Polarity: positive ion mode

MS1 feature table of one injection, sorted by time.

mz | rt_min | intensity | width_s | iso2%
393.179 | 5.15 | 6.5e1 | 4 | -
656.141 | 5.17 | 2.3e1 | 6 | -
655.129 | 5.18 | 5.3e1 | 4 | -
336.165 | 5.18 | 7.4e1 | 4 | -
128.953 | 5.18 | 5.2e1 | 42 | -
607.116 | 5.18 | 5.1e1 | 4 | -
297.205 | 5.19 | 5.4e1 | 4 | -
539.213 | 5.20 | 1.5e1 | 7 | -
342.124 | 5.20 | 1.5e1 | 3 | -
311.108 | 5.21 | 2.1e1 | 3 | -
339.105 | 5.22 | 3.9e1 | 3 | -
786.144 | 5.22 | 3.6e1 | 4 | -
801.159 | 5.23 | 5.6e1 | 3 | -
113.968 | 5.23 | 5.4e1 | 22 | -
353.066 | 5.23 | 7.6e1 | 2 | -
401.136 | 5.23 | 6.8e1 | 4 | -
130.968 | 5.23 | 5.3e1 | 51 | -
550.204 | 5.23 | 4.9e1 | 5 | -
761.196 | 5.23 | 4.6e1 | 3 | -
191.141 | 5.23 | 2.4e1 | 3 | -
451.117 | 5.23 | 1.6e1 | 4 | -
128.952 | 5.24 | 4.1e1 | 5 | -
247.969 | 5.24 | 1.7e1 | 3 | -
537.203 | 5.24 | 1.6e1 | 5 | -
186.953 | 5.26 | 3.5e1 | 17 | -
633.036 | 5.28 | 2.7e1 | 3 | -
158.001 | 5.28 | 2.4e1 | 6 | -
1531.145 | 5.29 | 7.8e1 | 4 | -
1007.146 | 5.29 | 6.5e1 | 3 | -
592.007 | 5.29 | 5.3e1 | 6 | -
1477.258 | 5.29 | 4.2e1 | 3 | -
330.056 | 5.29 | 3.5e1 | 2 | -
757.133 | 5.30 | 6.9e1 | 6 | -
592.012 | 5.30 | 6.2e1 | 4 | -
1017.175 | 5.30 | 3.2e1 | 4 | -
525.082 | 5.31 | 6.2e1 | 3 | -
999.136 | 5.31 | 4.7e1 | 5 | -
590.042 | 5.31 | 3.0e1 | 4 | -
636.006 | 5.31 | 1.8e1 | 4 | -
130.009 | 5.34 | 1.9e1 | 12 | -
799.108 | 5.34 | 2.1e1 | 3 | -
845.151 | 5.35 | 5.8e1 | 5 | -
177.125 | 5.36 | 3.0e1 | 2 | -
595.090 | 5.38 | 2.3e1 | 4 | -
158.002 | 5.40 | 4.0e1 | 26 | -
836.211 | 5.40 | 2.7e1 | 3 | -
479.086 | 5.41 | 3.3e1 | 4 | -
130.968 | 5.43 | 5.2e1 | 15 | -
149.024 | 5.44 | 1.6e1 | 3 | -
775.145 | 5.45 | 5.1e1 | 4 | -
661.160 | 5.46 | 3.7e1 | 3 | -
209.074 | 5.46 | 1.9e1 | 4 | -
508.046 | 5.46 | 1.8e1 | 3 | -
741.146 | 5.47 | 2.2e1 | 6 | -
115.968 | 5.47 | 1.5e1 | 17 | -
100.510 | 5.48 | 1.5e1 | 6 | -
175.144 | 5.49 | 6.4e1 | 3 | -
186.953 | 5.51 | 3.2e1 | 9 | -
775.124 | 5.52 | 4.9e1 | 3 | -
772.152 | 5.52 | 4.4e1 | 6 | -
332.064 | 5.52 | 3.4e1 | 3 | -
773.185 | 5.52 | 3.2e1 | 4 | -
722.153 | 5.53 | 7.8e1 | 3 | -
463.178 | 5.53 | 1.6e1 | 6 | -
491.086 | 5.54 | 7.8e1 | 3 | -
711.117 | 5.54 | 3.0e1 | 6 | -
821.182 | 5.54 | 2.1e1 | 5 | -
711.135 | 5.55 | 4.6e1 | 4 | -
786.156 | 5.55 | 1.7e1 | 7 | -
835.184 | 5.56 | 6.7e1 | 3 | -
509.112 | 5.56 | 2.7e1 | 3 | -
141.960 | 5.56 | 3.5e1 | 17 | -
271.179 | 5.58 | 4.1e1 | 4 | -
613.262 | 5.58 | 2.1e1 | 3 | -
111.021 | 5.60 | 4.2e1 | 35 | -
581.141 | 5.60 | 2.2e1 | 4 | -
743.163 | 5.61 | 3.7e1 | 5 | -
130.009 | 5.61 | 1.7e1 | 12 | -
741.160 | 5.62 | 4.6e1 | 2 | -
494.110 | 5.63 | 2.8e1 | 6 | -
492.095 | 5.63 | 1.9e1 | 6 | -
563.242 | 5.65 | 8.2e1 | 3 | -
519.215 | 5.65 | 4.2e1 | 3 | -
997.202 | 5.65 | 4.1e1 | 6 | -
186.953 | 5.66 | 3.5e1 | 5 | -
581.251 | 5.66 | 2.8e1 | 3 | -
826.285 | 5.66 | 2.3e1 | 5 | -
551.094 | 5.67 | 5.6e1 | 3 | -
128.955 | 5.67 | 5.1e1 | 10 | -
998.218 | 5.67 | 2.4e1 | 4 | -
130.968 | 5.68 | 5.7e1 | 8 | -
787.126 | 5.68 | 2.0e1 | 6 | -
177.053 | 5.68 | 1.5e1 | 5 | -
111.023 | 5.69 | 5.2e1 | 12 | -
739.120 | 5.70 | 6.5e1 | 4 | -
285.159 | 5.70 | 4.3e1 | 2 | -
741.136 | 5.71 | 7.4e1 | 2 | -
493.103 | 5.72 | 8.3e1 | 12 | -
671.148 | 5.72 | 4.5e1 | 3 | -
774.204 | 5.73 | 3.7e1 | 3 | -
112.018 | 5.73 | 2.0e1 | 11 | -
128.951 | 5.75 | 4.4e1 | 11 | -
493.092 | 5.78 | 3.5e1 | 6 | -
110.020 | 5.78 | 1.6e1 | 25 | -
986.411 | 5.79 | 3.1e1 | 3 | -
1613.006 | 5.79 | 1.8e1 | 4 | -
927.021 | 5.80 | 3.5e1 | 3 | -
158.006 | 5.80 | 3.1e1 | 5 | -
111.987 | 5.80 | 2.5e1 | 5 | -
1130.131 | 5.81 | 2.5e1 | 5 | -
873.866 | 5.81 | 2.3e1 | 3 | -
468.206 | 5.83 | 7.7e1 | 3 | -
760.157 | 5.83 | 3.3e1 | 3 | -
177.051 | 5.83 | 2.1e1 | 3 | -
719.155 | 5.83 | 6.5e1 | 3 | -
113.967 | 5.83 | 6.0e1 | 40 | -
219.099 | 5.84 | 3.8e1 | 4 | -
141.962 | 5.85 | 4.2e1 | 10 | -
472.239 | 5.89 | 4.8e1 | 2 | -
112.019 | 5.89 | 2.3e1 | 20 | -
139.041 | 5.89 | 7.5e1 | 4 | -
233.977 | 5.89 | 2.9e1 | 4 | -
775.133 | 5.90 | 6.8e1 | 5 | -
237.946 | 5.90 | 6.0e1 | 5 | -
121.033 | 5.90 | 4.1e1 | 5 | -
689.154 | 5.93 | 8.6e1 | 4 | -
1469.819 | 5.94 | 3.5e1 | 4 | -
340.116 | 5.94 | 2.0e1 | 2 | -
141.962 | 5.94 | 2.8e1 | 7 | -
128.954 | 5.98 | 4.8e1 | 5 | -
1548.494 | 5.98 | 2.3e1 | 4 | -
186.956 | 5.99 | 2.8e1 | 5 | -
141.960 | 6.00 | 4.1e1 | 24 | -
1462.388 | 6.00 | 2.3e1 | 3 | -
995.243 | 6.00 | 1.5e1 | 4 | -
158.002 | 6.03 | 4.2e1 | 24 | -
719.155 | 6.03 | 2.7e1 | 4 | -
1491.564 | 6.03 | 2.1e1 | 4 | -
110.022 | 6.03 | 1.9e1 | 11 | -
641.143 | 6.05 | 2.5e1 | 4 | -
130.968 | 6.07 | 5.6e1 | 11 | -
479.104 | 6.07 | 2.7e1 | 3 | -
331.063 | 6.08 | 6.3e1 | 6 | -
332.077 | 6.08 | 1.7e1 | 3 | -
331.068 | 6.09 | 7.7e1 | 4 | -
761.123 | 6.10 | 5.3e1 | 3 | -
111.023 | 6.10 | 4.6e1 | 17 | -
186.955 | 6.10 | 3.5e1 | 7 | -
711.134 | 6.11 | 4.4e1 | 5 | -
528.104 | 6.11 | 2.3e1 | 4 | -
509.106 | 6.11 | 1.7e1 | 4 | -
982.814 | 6.11 | 1.8e1 | 5 | -
711.119 | 6.12 | 3.1e1 | 5 | -
630.079 | 6.13 | 4.2e1 | 3 | -
1122.930 | 6.13 | 2.7e1 | 5 | -
527.110 | 6.14 | 2.7e1 | 3 | -
817.164 | 6.15 | 3.8e1 | 3 | -
777.157 | 6.16 | 1.9e1 | 3 | -
130.967 | 6.16 | 5.0e1 | 3 | -
779.158 | 6.16 | 3.2e1 | 3 | -
130.012 | 6.17 | 1.8e1 | 5 | -
211.131 | 6.17 | 1.7e1 | 3 | -
641.130 | 6.17 | 1.6e1 | 3 | -
128.956 | 6.18 | 4.7e1 | 7 | -
801.145 | 6.22 | 3.3e1 | 6 | -
479.105 | 6.22 | 2.9e1 | 5 | -
477.111 | 6.22 | 2.2e1 | 3 | -
1464.083 | 6.22 | 1.7e1 | 5 | -
169.974 | 6.22 | 1.6e1 | 10 | -
797.213 | 6.22 | 1.6e1 | 5 | -
643.117 | 6.23 | 5.3e1 | 3 | -
186.953 | 6.23 | 3.4e1 | 2 | -
111.989 | 6.24 | 1.9e1 | 12 | -
110.022 | 6.25 | 1.7e1 | 19 | -
316.139 | 6.27 | 3.1e1 | 2 | -
113.969 | 6.27 | 5.4e1 | 5 | -
112.019 | 6.28 | 2.5e1 | 11 | -
331.063 | 6.29 | 8.2e1 | 5 | -
599.133 | 6.29 | 3.5e1 | 3 | -
186.949 | 6.29 | 2.8e1 | 3 | -
806.269 | 6.31 | 8.4e1 | 3 | -
415.138 | 6.31 | 4.6e1 | 3 | -
161.132 | 6.32 | 8.2e1 | 3 | -
197.151 | 6.32 | 8.1e1 | 3 | -
215.159 | 6.32 | 5.6e1 | 2 | -
848.153 | 6.32 | 2.5e1 | 5 | -
895.191 | 6.34 | 2.9e1 | 3 | -
344.184 | 6.35 | 4.1e1 | 3 | -
186.954 | 6.38 | 3.7e1 | 12 | -
130.006 | 6.39 | 1.5e1 | 9 | -
807.632 | 6.40 | 7.5e1 | 3 | -
832.082 | 6.40 | 6.0e1 | 4 | -
1195.200 | 6.40 | 5.4e1 | 2 | -
177.053 | 6.40 | 5.3e1 | 5 | -
858.198 | 6.40 | 3.7e1 | 2 | -
1584.785 | 6.40 | 3.1e1 | 2 | -
479.105 | 6.40 | 3.0e1 | 5 | -
1337.287 | 6.40 | 1.9e1 | 3 | -
811.219 | 6.41 | 4.8e1 | 3 | -
417.053 | 6.41 | 3.9e1 | 3 | -
